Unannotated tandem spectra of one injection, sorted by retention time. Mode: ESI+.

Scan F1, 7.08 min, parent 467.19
| m/z (Th) | Rel. Int. |
| :-: | :-: |
| 119.0856 | 139 |
| 123.0805 | 119 |
| 211.1116 | 122 |
| 225.1273 | 133 |
| 269.1172 | 150 |
| 283.1317 | 140 |
| 311.1272 | 186 |
| 329.1376 | 173 |
| 357.1336 | 167 |
| 371.1453 | 136 |
| 389.1576 | 186 |
| 435.1659 | 121 |
| 447.3462 | 146 |
| 467.1895 | 999 |

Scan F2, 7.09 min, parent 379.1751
| m/z (Th) | Rel. Int. |
| :-: | :-: |
| 213.1277 | 331 |
| 241.1227 | 398 |
| 255.1384 | 445 |
| 259.1332 | 305 |
| 273.1481 | 323 |
| 283.1326 | 332 |
| 287.1275 | 300 |
| 301.1429 | 509 |
| 315.1585 | 361 |
| 319.1540 | 354 |
| 329.1389 | 319 |
| 347.1501 | 383 |
| 361.1648 | 435 |
| 379.1753 | 999 |

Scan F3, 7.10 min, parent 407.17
| m/z (Th) | Rel. Int. |
| :-: | :-: |
| 241.1222 | 157 |
| 255.1376 | 124 |
| 269.1172 | 167 |
| 283.1329 | 121 |
| 287.1277 | 113 |
| 301.1429 | 144 |
| 311.1272 | 123 |
| 329.1387 | 172 |
| 329.1754 | 122 |
| 357.1344 | 126 |
| 375.1415 | 185 |
| 389.1534 | 199 |
| 389.2057 | 120 |
| 407.1693 | 999 |

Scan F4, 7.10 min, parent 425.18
| m/z (Th) | Rel. Int. |
| :-: | :-: |
| 199.1118 | 703 |
| 227.1069 | 967 |
| 245.1163 | 759 |
| 269.1172 | 960 |
| 287.1274 | 957 |
| 301.1424 | 836 |
| 315.1221 | 947 |
| 315.1586 | 686 |
| 329.1377 | 999 |
| 333.1312 | 754 |
| 347.1495 | 974 |
| 375.1431 | 673 |
| 393.1530 | 828 |
| 407.1675 | 701 |

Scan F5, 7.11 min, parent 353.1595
| m/z (Th) | Rel. Int. |
| :-: | :-: |
| 173.0961 | 106 |
| 187.1122 | 80 |
| 215.1072 | 124 |
| 229.1226 | 92 |
| 233.1171 | 94 |
| 247.1324 | 86 |
| 261.1117 | 82 |
| 275.1275 | 123 |
| 289.1431 | 79 |
| 293.1385 | 79 |
| 307.1539 | 79 |
| 321.1324 | 94 |
| 335.1488 | 108 |
| 353.1577 | 999 |

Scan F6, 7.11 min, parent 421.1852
| m/z (Th) | Rel. Int. |
| :-: | :-: |
| 241.1224 | 182 |
| 255.1379 | 222 |
| 269.1516 | 176 |
| 283.1324 | 209 |
| 297.1475 | 217 |
| 315.1589 | 210 |
| 325.1428 | 173 |
| 343.1548 | 233 |
| 357.1698 | 192 |
| 361.1685 | 181 |
| 371.1492 | 198 |
| 389.1626 | 241 |
| 403.1721 | 277 |
| 421.1880 | 999 |

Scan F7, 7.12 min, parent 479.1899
| m/z (Th) | Rel. Int. |
| :-: | :-: |
| 95.0493 | 74 |
| 109.0649 | 81 |
| 135.0803 | 77 |
| 145.1012 | 81 |
| 147.0808 | 76 |
| 159.0810 | 70 |
| 175.1121 | 76 |
| 295.1329 | 95 |
| 313.1430 | 77 |
| 383.1873 | 73 |
| 401.1598 | 79 |
| 447.1595 | 107 |
| 447.3443 | 105 |
| 479.1887 | 999 |

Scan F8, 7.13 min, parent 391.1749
| m/z (Th) | Rel. Int. |
| :-: | :-: |
| 149.0235 | 999 |
| 225.1271 | 116 |
| 253.1228 | 145 |
| 271.1324 | 128 |
| 285.1484 | 137 |
| 295.1327 | 118 |
| 299.1277 | 117 |
| 313.1431 | 191 |
| 327.1589 | 146 |
| 331.1544 | 151 |
| 345.1698 | 116 |
| 359.1503 | 152 |
| 373.1648 | 192 |
| 391.1747 | 893 |

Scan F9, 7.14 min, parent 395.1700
| m/z (Th) | Rel. Int. |
| :-: | :-: |
| 215.1070 | 328 |
| 229.1223 | 291 |
| 257.1172 | 368 |
| 271.1328 | 375 |
| 275.1274 | 309 |
| 285.1117 | 294 |
| 299.1272 | 369 |
| 303.1223 | 306 |
| 317.1385 | 503 |
| 335.1487 | 346 |
| 345.1335 | 276 |
| 363.1445 | 285 |
| 377.1562 | 312 |
| 395.1685 | 999 |

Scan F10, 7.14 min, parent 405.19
| m/z (Th) | Rel. Int. |
| :-: | :-: |
| 225.1278 | 214 |
| 267.1386 | 312 |
| 281.1537 | 266 |
| 299.1637 | 270 |
| 309.1478 | 297 |
| 327.1593 | 357 |
| 341.1750 | 240 |
| 345.1715 | 216 |
| 355.1549 | 228 |
| 359.1872 | 222 |
| 369.1698 | 238 |
| 373.1216 | 230 |
| 387.1810 | 383 |
| 405.1918 | 999 |

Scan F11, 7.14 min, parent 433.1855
| m/z (Th) | Rel. Int. |
| :-: | :-: |
| 107.0856 | 517 |
| 119.0856 | 541 |
| 123.0805 | 571 |
| 173.0962 | 548 |
| 223.1121 | 550 |
| 295.1323 | 642 |
| 309.1488 | 551 |
| 313.1425 | 556 |
| 341.1757 | 587 |
| 355.1540 | 841 |
| 373.1652 | 644 |
| 397.1642 | 522 |
| 401.1609 | 540 |
| 415.1707 | 999 |

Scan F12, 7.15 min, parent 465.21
| m/z (Th) | Rel. Int. |
| :-: | :-: |
| 123.0800 | 585 |
| 161.0953 | 639 |
| 173.0956 | 602 |
| 253.1201 | 708 |
| 267.1356 | 673 |
| 295.1305 | 682 |
| 309.1465 | 643 |
| 355.1158 | 593 |
| 369.1713 | 748 |
| 387.1387 | 946 |
| 415.1736 | 624 |
| 433.1426 | 999 |
| 447.1990 | 713 |
| 447.3469 | 757 |

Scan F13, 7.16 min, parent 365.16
| m/z (Th) | Rel. Int. |
| :-: | :-: |
| 171.1169 | 227 |
| 199.1120 | 304 |
| 227.1071 | 370 |
| 241.1224 | 233 |
| 245.1168 | 302 |
| 259.1323 | 252 |
| 287.1273 | 402 |
| 301.1424 | 222 |
| 305.1379 | 265 |
| 319.1544 | 253 |
| 333.1329 | 226 |
| 347.1482 | 269 |
| 347.1867 | 264 |
| 365.1584 | 999 |

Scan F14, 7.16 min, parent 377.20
| m/z (Th) | Rel. Int. |
| :-: | :-: |
| 253.1219 | 416 |
| 257.1174 | 460 |
| 271.1330 | 577 |
| 271.1660 | 432 |
| 299.1275 | 794 |
| 299.1641 | 715 |
| 313.1800 | 414 |
| 317.1385 | 519 |
| 327.1599 | 668 |
| 331.1537 | 420 |
| 345.1341 | 502 |
| 359.1483 | 412 |
| 359.1860 | 999 |
| 377.1974 | 629 |

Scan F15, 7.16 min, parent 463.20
| m/z (Th) | Rel. Int. |
| :-: | :-: |
| 107.0856 | 518 |
| 135.0804 | 534 |
| 173.0965 | 512 |
| 325.1432 | 798 |
| 339.1590 | 642 |
| 343.1545 | 526 |
| 357.1685 | 539 |
| 371.1489 | 514 |
| 385.1636 | 999 |
| 413.1614 | 547 |
| 417.1922 | 542 |
| 431.1753 | 905 |
| 445.1812 | 976 |
| 447.3489 | 543 |

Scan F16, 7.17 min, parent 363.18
| m/z (Th) | Rel. Int. |
| :-: | :-: |
| 171.1170 | 303 |
| 183.1170 | 302 |
| 225.1273 | 289 |
| 229.1224 | 362 |
| 257.1539 | 394 |
| 285.1119 | 345 |
| 285.1482 | 502 |
| 299.1635 | 501 |
| 303.1225 | 342 |
| 303.1587 | 366 |
| 317.1746 | 567 |
| 327.1586 | 437 |
| 345.1701 | 719 |
| 363.1812 | 999 |

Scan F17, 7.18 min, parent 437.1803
| m/z (Th) | Rel. Int. |
| :-: | :-: |
| 173.0962 | 655 |
| 227.1079 | 842 |
| 241.1236 | 999 |
| 255.1388 | 680 |
| 283.1324 | 923 |
| 297.1476 | 773 |
| 301.1427 | 838 |
| 311.1273 | 771 |
| 315.1584 | 860 |
| 329.1389 | 929 |
| 343.1545 | 907 |
| 347.1494 | 780 |
| 361.1654 | 902 |
| 389.1623 | 677 |

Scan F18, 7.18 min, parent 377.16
| m/z (Th) | Rel. Int. |
| :-: | :-: |
| 171.1167 | 138 |
| 239.1078 | 142 |
| 257.1176 | 132 |
| 271.1329 | 172 |
| 285.1485 | 136 |
| 299.1275 | 186 |
| 299.1638 | 198 |
| 313.1797 | 144 |
| 317.1387 | 148 |
| 331.1539 | 132 |
| 345.1328 | 137 |
| 359.1482 | 191 |
| 359.1868 | 229 |
| 377.1584 | 999 |

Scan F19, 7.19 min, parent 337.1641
| m/z (Th) | Rel. Int. |
| :-: | :-: |
| 171.1169 | 420 |
| 203.1067 | 451 |
| 213.1277 | 408 |
| 217.1217 | 377 |
| 231.1023 | 359 |
| 231.1378 | 540 |
| 259.1326 | 599 |
| 273.1483 | 510 |
| 277.1126 | 390 |
| 277.1434 | 407 |
| 287.1276 | 360 |
| 291.1589 | 415 |
| 319.1536 | 783 |
| 337.1636 | 999 |

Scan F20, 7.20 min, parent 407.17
| m/z (Th) | Rel. Int. |
| :-: | :-: |
| 157.1014 | 105 |
| 241.1228 | 110 |
| 255.1379 | 122 |
| 269.1173 | 132 |
| 283.1329 | 134 |
| 301.1432 | 118 |
| 311.1273 | 125 |
| 311.1638 | 102 |
| 329.1382 | 145 |
| 347.1501 | 111 |
| 375.1438 | 158 |
| 389.1526 | 169 |
| 389.2047 | 119 |
| 407.1684 | 999 |

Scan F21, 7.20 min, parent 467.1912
| m/z (Th) | Rel. Int. |
| :-: | :-: |
| 187.1122 | 130 |
| 227.1068 | 154 |
| 269.1172 | 156 |
| 283.1326 | 199 |
| 297.1477 | 145 |
| 311.1273 | 138 |
| 329.1383 | 146 |
| 343.1540 | 137 |
| 357.1339 | 189 |
| 371.1476 | 157 |
| 375.1438 | 129 |
| 389.1587 | 223 |
| 435.1706 | 219 |
| 467.1978 | 999 |

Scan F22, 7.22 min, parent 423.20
| m/z (Th) | Rel. Int. |
| :-: | :-: |
| 199.1116 | 675 |
| 267.1365 | 727 |
| 285.1106 | 669 |
| 285.1447 | 748 |
| 299.1255 | 646 |
| 299.1623 | 639 |
| 313.1420 | 660 |
| 317.1371 | 694 |
| 327.1575 | 790 |
| 331.1530 | 798 |
| 345.1374 | 664 |
| 345.1687 | 815 |
| 391.1333 | 999 |
| 405.1949 | 874 |

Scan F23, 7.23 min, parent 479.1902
| m/z (Th) | Rel. Int. |
| :-: | :-: |
| 95.0493 | 72 |
| 157.1013 | 81 |
| 203.1071 | 73 |
| 281.1176 | 78 |
| 281.1537 | 71 |
| 295.1317 | 89 |
| 309.1482 | 83 |
| 313.1421 | 77 |
| 327.1591 | 70 |
| 401.1590 | 78 |
| 419.1704 | 71 |
| 447.1710 | 180 |
| 447.3470 | 104 |
| 479.1911 | 999 |

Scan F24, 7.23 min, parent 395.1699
| m/z (Th) | Rel. Int. |
| :-: | :-: |
| 215.1070 | 284 |
| 229.1218 | 295 |
| 243.1013 | 224 |
| 243.1380 | 237 |
| 257.1170 | 280 |
| 271.1328 | 299 |
| 275.1280 | 228 |
| 285.1116 | 233 |
| 299.1274 | 259 |
| 317.1380 | 450 |
| 345.1335 | 323 |
| 363.1433 | 300 |
| 377.1564 | 294 |
| 395.1685 | 999 |

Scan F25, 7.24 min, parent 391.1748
| m/z (Th) | Rel. Int. |
| :-: | :-: |
| 149.0234 | 999 |
| 253.1224 | 121 |
| 267.1375 | 115 |
| 271.1332 | 112 |
| 285.1487 | 153 |
| 295.1321 | 109 |
| 299.1636 | 104 |
| 313.1432 | 212 |
| 327.1584 | 130 |
| 331.1544 | 125 |
| 345.1703 | 145 |
| 359.1496 | 124 |
| 373.1624 | 175 |
| 391.1743 | 828 |

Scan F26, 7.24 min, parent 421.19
| m/z (Th) | Rel. Int. |
| :-: | :-: |
| 215.1065 | 126 |
| 223.1128 | 127 |
| 241.1220 | 180 |
| 255.1375 | 154 |
| 283.1330 | 158 |
| 297.1483 | 205 |
| 311.1272 | 126 |
| 315.1582 | 168 |
| 325.1436 | 157 |
| 343.1543 | 210 |
| 371.1488 | 134 |
| 389.1614 | 235 |
| 403.1723 | 193 |
| 421.1856 | 999 |

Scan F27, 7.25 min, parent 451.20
| m/z (Th) | Rel. Int. |
| :-: | :-: |
| 225.1280 | 170 |
| 239.1092 | 177 |
| 267.1378 | 210 |
| 295.1330 | 199 |
| 299.1281 | 184 |
| 313.1428 | 218 |
| 327.1588 | 254 |
| 355.1539 | 234 |
| 359.1487 | 196 |
| 373.1649 | 258 |
| 419.1773 | 253 |
| 433.1824 | 231 |
| 447.3466 | 183 |
| 451.1996 | 999 |

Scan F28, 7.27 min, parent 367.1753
| m/z (Th) | Rel. Int. |
| :-: | :-: |
| 187.1121 | 588 |
| 201.0908 | 597 |
| 229.0874 | 627 |
| 229.1223 | 957 |
| 243.1382 | 734 |
| 257.1168 | 679 |
| 271.1327 | 654 |
| 275.1279 | 613 |
| 289.1429 | 999 |
| 317.1385 | 566 |
| 321.1699 | 689 |
| 335.1486 | 653 |
| 349.1648 | 723 |
| 367.1743 | 900 |

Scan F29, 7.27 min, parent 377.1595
| m/z (Th) | Rel. Int. |
| :-: | :-: |
| 171.1168 | 129 |
| 183.1164 | 135 |
| 225.1276 | 142 |
| 257.1170 | 136 |
| 285.1481 | 127 |
| 299.1274 | 155 |
| 299.1638 | 131 |
| 313.1428 | 136 |
| 313.1799 | 151 |
| 317.1387 | 136 |
| 345.1339 | 129 |
| 359.1481 | 163 |
| 359.1861 | 235 |
| 377.1581 | 999 |

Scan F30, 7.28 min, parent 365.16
| m/z (Th) | Rel. Int. |
| :-: | :-: |
| 107.0855 | 289 |
| 227.1070 | 249 |
| 241.1224 | 225 |
| 245.1173 | 250 |
| 259.1322 | 317 |
| 287.1275 | 350 |
| 287.1638 | 210 |
| 301.1796 | 220 |
| 305.1376 | 263 |
| 319.1541 | 253 |
| 333.1328 | 209 |
| 347.1481 | 248 |
| 347.1865 | 289 |
| 365.1583 | 999 |

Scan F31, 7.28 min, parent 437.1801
| m/z (Th) | Rel. Int. |
| :-: | :-: |
| 107.0856 | 122 |
| 239.1079 | 107 |
| 243.1016 | 112 |
| 285.1482 | 108 |
| 299.1276 | 125 |
| 313.1428 | 117 |
| 313.1781 | 100 |
| 341.1393 | 125 |
| 359.1491 | 138 |
| 377.1597 | 101 |
| 387.1406 | 102 |
| 405.1537 | 171 |
| 419.1663 | 126 |
| 437.1843 | 999 |

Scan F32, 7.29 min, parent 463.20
| m/z (Th) | Rel. Int. |
| :-: | :-: |
| 109.0650 | 122 |
| 161.0961 | 92 |
| 173.0965 | 99 |
| 279.1378 | 103 |
| 339.1590 | 100 |
| 367.1541 | 105 |
| 371.1501 | 117 |
| 385.1646 | 115 |
| 399.1801 | 93 |
| 413.1592 | 107 |
| 431.1714 | 103 |
| 445.1826 | 90 |
| 447.3466 | 95 |
| 463.1968 | 999 |

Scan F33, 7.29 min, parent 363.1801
| m/z (Th) | Rel. Int. |
| :-: | :-: |
| 225.1277 | 401 |
| 239.1436 | 344 |
| 257.1538 | 391 |
| 267.1382 | 430 |
| 271.1692 | 351 |
| 285.1120 | 308 |
| 285.1483 | 487 |
| 299.1638 | 533 |
| 303.1591 | 400 |
| 317.1747 | 536 |
| 327.1588 | 379 |
| 331.1536 | 357 |
| 345.1701 | 805 |
| 363.1810 | 999 |

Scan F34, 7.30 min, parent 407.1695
| m/z (Th) | Rel. Int. |
| :-: | :-: |
| 241.1228 | 152 |
| 255.1373 | 121 |
| 269.1172 | 139 |
| 283.1323 | 162 |
| 287.1274 | 116 |
| 311.1271 | 127 |
| 311.1636 | 119 |
| 329.1378 | 168 |
| 329.1745 | 117 |
| 347.1493 | 121 |
| 357.1336 | 116 |
| 375.1428 | 169 |
| 389.1545 | 151 |
| 407.1682 | 999 |

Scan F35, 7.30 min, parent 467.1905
| m/z (Th) | Rel. Int. |
| :-: | :-: |
| 123.0802 | 611 |
| 199.1121 | 608 |
| 227.1071 | 618 |
| 241.1218 | 718 |
| 269.1169 | 707 |
| 301.1428 | 681 |
| 311.1277 | 828 |
| 339.1599 | 643 |
| 357.1331 | 802 |
| 389.1572 | 762 |
| 417.1517 | 790 |
| 435.1650 | 999 |
| 447.3486 | 829 |
| 449.1781 | 764 |

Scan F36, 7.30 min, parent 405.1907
| m/z (Th) | Rel. Int. |
| :-: | :-: |
| 225.1286 | 168 |
| 239.1069 | 169 |
| 267.1378 | 229 |
| 281.1536 | 226 |
| 285.1480 | 204 |
| 299.1627 | 167 |
| 309.1481 | 204 |
| 313.1435 | 172 |
| 327.1595 | 247 |
| 341.1746 | 206 |
| 345.1701 | 168 |
| 359.1857 | 216 |
| 387.1797 | 322 |
| 405.1918 | 999 |

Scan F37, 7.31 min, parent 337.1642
| m/z (Th) | Rel. Int. |
| :-: | :-: |
| 157.1012 | 310 |
| 171.1170 | 403 |
| 199.1115 | 307 |
| 203.1069 | 309 |
| 217.1227 | 330 |
| 231.1380 | 440 |
| 245.1544 | 319 |
| 259.1326 | 569 |
| 273.1489 | 349 |
| 277.1439 | 407 |
| 291.1589 | 328 |
| 301.1429 | 302 |
| 319.1539 | 580 |
| 337.1640 | 999 |

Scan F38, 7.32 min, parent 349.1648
| m/z (Th) | Rel. Int. |
| :-: | :-: |
| 171.1173 | 222 |
| 197.1320 | 247 |
| 225.1274 | 257 |
| 229.1227 | 329 |
| 243.1383 | 397 |
| 257.1541 | 249 |
| 271.1328 | 445 |
| 285.1481 | 328 |
| 289.1433 | 290 |
| 303.1588 | 403 |
| 317.1396 | 225 |
| 331.1539 | 507 |
| 331.1907 | 268 |
| 349.1643 | 999 |

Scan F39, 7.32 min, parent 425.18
| m/z (Th) | Rel. Int. |
| :-: | :-: |
| 123.0805 | 604 |
| 189.0913 | 610 |
| 227.1070 | 999 |
| 245.1166 | 753 |
| 259.1317 | 613 |
| 269.1173 | 755 |
| 273.1118 | 774 |
| 287.1270 | 765 |
| 315.1224 | 710 |
| 329.1375 | 732 |
| 333.1331 | 707 |
| 347.1500 | 889 |
| 375.1418 | 696 |
| 393.1532 | 708 |

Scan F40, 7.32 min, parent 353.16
| m/z (Th) | Rel. Int. |
| :-: | :-: |
| 173.0959 | 133 |
| 187.1118 | 155 |
| 201.0913 | 117 |
| 215.1071 | 158 |
| 229.1224 | 113 |
| 233.1173 | 153 |
| 243.1014 | 114 |
| 261.1120 | 117 |
| 275.1274 | 171 |
| 289.1429 | 107 |
| 293.1379 | 129 |
| 321.1318 | 133 |
| 335.1485 | 125 |
| 353.1577 | 999 |

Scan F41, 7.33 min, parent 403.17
| m/z (Th) | Rel. Int. |
| :-: | :-: |
| 109.0649 | 72 |
| 157.1014 | 66 |
| 161.0965 | 66 |
| 173.0963 | 69 |
| 283.1324 | 79 |
| 297.1478 | 75 |
| 311.1646 | 73 |
| 325.1446 | 70 |
| 357.1695 | 82 |
| 367.1907 | 65 |
| 371.1496 | 132 |
| 385.1671 | 101 |
| 385.2043 | 106 |
| 403.1740 | 999 |

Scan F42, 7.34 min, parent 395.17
| m/z (Th) | Rel. Int. |
| :-: | :-: |
| 215.1068 | 296 |
| 229.1223 | 273 |
| 243.1380 | 245 |
| 257.1172 | 331 |
| 271.1327 | 266 |
| 275.1278 | 233 |
| 285.1119 | 283 |
| 299.1275 | 251 |
| 303.1227 | 280 |
| 317.1382 | 365 |
| 345.1337 | 237 |
| 363.1442 | 306 |
| 377.1568 | 280 |
| 395.1687 | 999 |

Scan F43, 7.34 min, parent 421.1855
| m/z (Th) | Rel. Int. |
| :-: | :-: |
| 227.1075 | 142 |
| 255.1377 | 158 |
| 269.1198 | 130 |
| 283.1325 | 230 |
| 297.1482 | 163 |
| 311.1276 | 154 |
| 315.1592 | 132 |
| 325.1433 | 169 |
| 329.1383 | 162 |
| 343.1546 | 256 |
| 357.1691 | 140 |
| 389.1603 | 175 |
| 403.1724 | 210 |
| 421.1858 | 999 |

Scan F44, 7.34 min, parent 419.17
| m/z (Th) | Rel. Int. |
| :-: | :-: |
| 225.1273 | 62 |
| 239.1077 | 68 |
| 295.1683 | 63 |
| 313.1788 | 62 |
| 323.1633 | 80 |
| 327.1579 | 73 |
| 341.1374 | 72 |
| 341.1752 | 86 |
| 355.1898 | 72 |
| 383.1872 | 76 |
| 387.1367 | 93 |
| 401.1573 | 72 |
| 401.2007 | 108 |
| 419.1673 | 999 |

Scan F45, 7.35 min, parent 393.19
| m/z (Th) | Rel. Int. |
| :-: | :-: |
| 227.1068 | 778 |
| 255.1016 | 645 |
| 255.1373 | 761 |
| 269.1528 | 768 |
| 297.1464 | 899 |
| 315.1203 | 758 |
| 315.1573 | 999 |
| 329.1732 | 656 |
| 333.1355 | 636 |
| 343.1524 | 710 |
| 357.1680 | 732 |
| 361.1260 | 740 |
| 375.1794 | 999 |
| 393.1882 | 879 |

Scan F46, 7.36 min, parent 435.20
| m/z (Th) | Rel. Int. |
| :-: | :-: |
| 227.1064 | 595 |
| 269.1165 | 592 |
| 297.1478 | 816 |
| 311.1631 | 574 |
| 315.1597 | 546 |
| 329.1750 | 555 |
| 339.1596 | 867 |
| 357.1331 | 586 |
| 357.1711 | 999 |
| 371.1868 | 618 |
| 399.1790 | 656 |
| 403.1306 | 740 |
| 403.1856 | 557 |
| 417.1944 | 946 |

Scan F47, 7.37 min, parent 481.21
| m/z (Th) | Rel. Int. |
| :-: | :-: |
| 93.0700 | 639 |
| 119.0855 | 761 |
| 135.0805 | 707 |
| 167.0702 | 641 |
| 255.1378 | 594 |
| 283.1318 | 609 |
| 325.1428 | 999 |
| 329.1374 | 639 |
| 339.1583 | 648 |
| 343.1542 | 637 |
| 371.1484 | 827 |
| 385.1638 | 594 |
| 403.1744 | 598 |
| 447.3459 | 880 |

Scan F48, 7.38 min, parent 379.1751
| m/z (Th) | Rel. Int. |
| :-: | :-: |
| 171.1166 | 278 |
| 213.1268 | 288 |
| 241.1228 | 393 |
| 255.1384 | 329 |
| 259.1326 | 294 |
| 273.1484 | 337 |
| 301.1431 | 540 |
| 315.1588 | 366 |
| 319.1539 | 370 |
| 329.1384 | 296 |
| 333.1693 | 332 |
| 347.1501 | 346 |
| 361.1649 | 443 |
| 379.1746 | 999 |

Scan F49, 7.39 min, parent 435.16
| m/z (Th) | Rel. Int. |
| :-: | :-: |
| 227.1080 | 79 |
| 255.1401 | 74 |
| 269.1174 | 69 |
| 283.1327 | 76 |
| 297.1116 | 71 |
| 311.1641 | 91 |
| 325.1435 | 93 |
| 339.1596 | 85 |
| 357.1708 | 107 |
| 385.1656 | 73 |
| 403.1324 | 101 |
| 403.1787 | 75 |
| 417.1950 | 125 |
| 435.1564 | 999 |

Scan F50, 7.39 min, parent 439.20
| m/z (Th) | Rel. Int. |
| :-: | :-: |
| 173.0960 | 808 |
| 227.1078 | 733 |
| 245.1176 | 634 |
| 255.1374 | 851 |
| 269.1172 | 775 |
| 283.1326 | 669 |
| 301.1420 | 770 |
| 315.1582 | 681 |
| 329.1375 | 867 |
| 343.1545 | 683 |
| 347.1500 | 682 |
| 361.1650 | 837 |
| 389.1615 | 772 |
| 439.2039 | 999 |

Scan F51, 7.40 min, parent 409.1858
| m/z (Th) | Rel. Int. |
| :-: | :-: |
| 243.1384 | 378 |
| 253.1230 | 378 |
| 257.1168 | 405 |
| 271.1326 | 459 |
| 285.1120 | 327 |
| 285.1482 | 416 |
| 299.1273 | 439 |
| 313.1434 | 456 |
| 317.1385 | 378 |
| 331.1541 | 547 |
| 359.1490 | 446 |
| 377.1591 | 359 |
| 391.1738 | 399 |
| 409.1881 | 999 |

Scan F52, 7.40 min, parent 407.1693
| m/z (Th) | Rel. Int. |
| :-: | :-: |
| 227.1071 | 117 |
| 241.1231 | 111 |
| 269.1174 | 155 |
| 283.1329 | 153 |
| 287.1276 | 101 |
| 301.1426 | 111 |
| 311.1270 | 105 |
| 329.1376 | 173 |
| 329.1753 | 127 |
| 347.1501 | 135 |
| 357.1688 | 101 |
| 375.1437 | 175 |
| 389.1539 | 130 |
| 407.1685 | 999 |

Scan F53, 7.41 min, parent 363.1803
| m/z (Th) | Rel. Int. |
| :-: | :-: |
| 211.1120 | 331 |
| 225.1279 | 314 |
| 229.1226 | 368 |
| 243.1380 | 316 |
| 257.1523 | 385 |
| 267.1373 | 352 |
| 271.1326 | 313 |
| 271.1682 | 323 |
| 285.1481 | 482 |
| 299.1640 | 411 |
| 303.1588 | 354 |
| 317.1747 | 423 |
| 345.1700 | 691 |
| 363.1806 | 999 |

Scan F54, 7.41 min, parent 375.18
| m/z (Th) | Rel. Int. |
| :-: | :-: |
| 195.1170 | 97 |
| 251.1442 | 109 |
| 255.1385 | 111 |
| 269.1531 | 122 |
| 283.1685 | 94 |
| 297.1474 | 152 |
| 311.1641 | 147 |
| 315.1592 | 94 |
| 329.1737 | 189 |
| 343.1169 | 93 |
| 343.1549 | 140 |
| 357.1696 | 193 |
| 357.2069 | 98 |
| 375.1793 | 999 |

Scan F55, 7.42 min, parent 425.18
| m/z (Th) | Rel. Int. |
| :-: | :-: |
| 227.1077 | 683 |
| 241.1221 | 744 |
| 255.1013 | 623 |
| 269.1173 | 761 |
| 273.1119 | 914 |
| 287.1273 | 788 |
| 301.1062 | 662 |
| 301.1426 | 807 |
| 305.1383 | 632 |
| 315.1223 | 999 |
| 329.1378 | 686 |
| 329.1753 | 627 |
| 333.1327 | 792 |
| 347.1479 | 618 |

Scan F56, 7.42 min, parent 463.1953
| m/z (Th) | Rel. Int. |
| :-: | :-: |
| 109.0648 | 642 |
| 121.1012 | 612 |
| 133.1010 | 622 |
| 237.1290 | 939 |
| 267.1390 | 601 |
| 279.1372 | 678 |
| 307.1325 | 766 |
| 325.1441 | 947 |
| 339.1591 | 661 |
| 385.1639 | 999 |
| 403.1763 | 589 |
| 413.1605 | 594 |
| 431.1726 | 726 |
| 447.3470 | 642 |

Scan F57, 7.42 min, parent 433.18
| m/z (Th) | Rel. Int. |
| :-: | :-: |
| 119.0856 | 511 |
| 145.1012 | 380 |
| 173.0964 | 364 |
| 185.0964 | 369 |
| 267.1378 | 452 |
| 281.1534 | 425 |
| 295.1316 | 407 |
| 309.1482 | 552 |
| 337.1433 | 524 |
| 355.1545 | 559 |
| 373.1649 | 404 |
| 383.1474 | 409 |
| 401.1593 | 630 |
| 415.1705 | 999 |

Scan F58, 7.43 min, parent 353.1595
| m/z (Th) | Rel. Int. |
| :-: | :-: |
| 145.1012 | 496 |
| 159.0805 | 411 |
| 173.0961 | 693 |
| 187.1118 | 444 |
| 191.1065 | 382 |
| 201.0913 | 408 |
| 205.1225 | 771 |
| 215.1073 | 649 |
| 219.1015 | 999 |
| 233.1170 | 679 |
| 261.1118 | 514 |
| 275.1274 | 587 |
| 293.1379 | 406 |
| 353.1592 | 672 |

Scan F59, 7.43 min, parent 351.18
| m/z (Th) | Rel. Int. |
| :-: | :-: |
| 157.1012 | 591 |
| 203.1068 | 564 |
| 213.1277 | 556 |
| 227.1429 | 575 |
| 231.1020 | 586 |
| 245.1534 | 559 |
| 259.1336 | 565 |
| 273.1118 | 626 |
| 273.1483 | 869 |
| 287.1639 | 970 |
| 305.1747 | 581 |
| 315.1585 | 580 |
| 333.1697 | 839 |
| 351.1802 | 999 |

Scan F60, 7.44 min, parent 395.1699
| m/z (Th) | Rel. Int. |
| :-: | :-: |
| 215.1069 | 183 |
| 229.1222 | 207 |
| 243.1380 | 151 |
| 257.1179 | 242 |
| 285.1125 | 164 |
| 289.1436 | 150 |
| 299.1277 | 197 |
| 299.1638 | 155 |
| 303.1225 | 168 |
| 317.1383 | 279 |
| 335.1485 | 183 |
| 363.1416 | 230 |
| 377.1565 | 160 |
| 395.1682 | 999 |

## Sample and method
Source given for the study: environmental samples
MS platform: Q Exactive
Study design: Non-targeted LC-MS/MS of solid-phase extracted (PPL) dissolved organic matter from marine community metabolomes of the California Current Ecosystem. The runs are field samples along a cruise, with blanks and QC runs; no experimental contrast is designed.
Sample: extract: PPL solid-phase extraction, methanol elution; method: C18 reverse phase, positive ESI, Q Exactive; latitude and longitude as deposited: 34.85 N, 121.40 W; material: seawater dissolved organic matter
Dataset: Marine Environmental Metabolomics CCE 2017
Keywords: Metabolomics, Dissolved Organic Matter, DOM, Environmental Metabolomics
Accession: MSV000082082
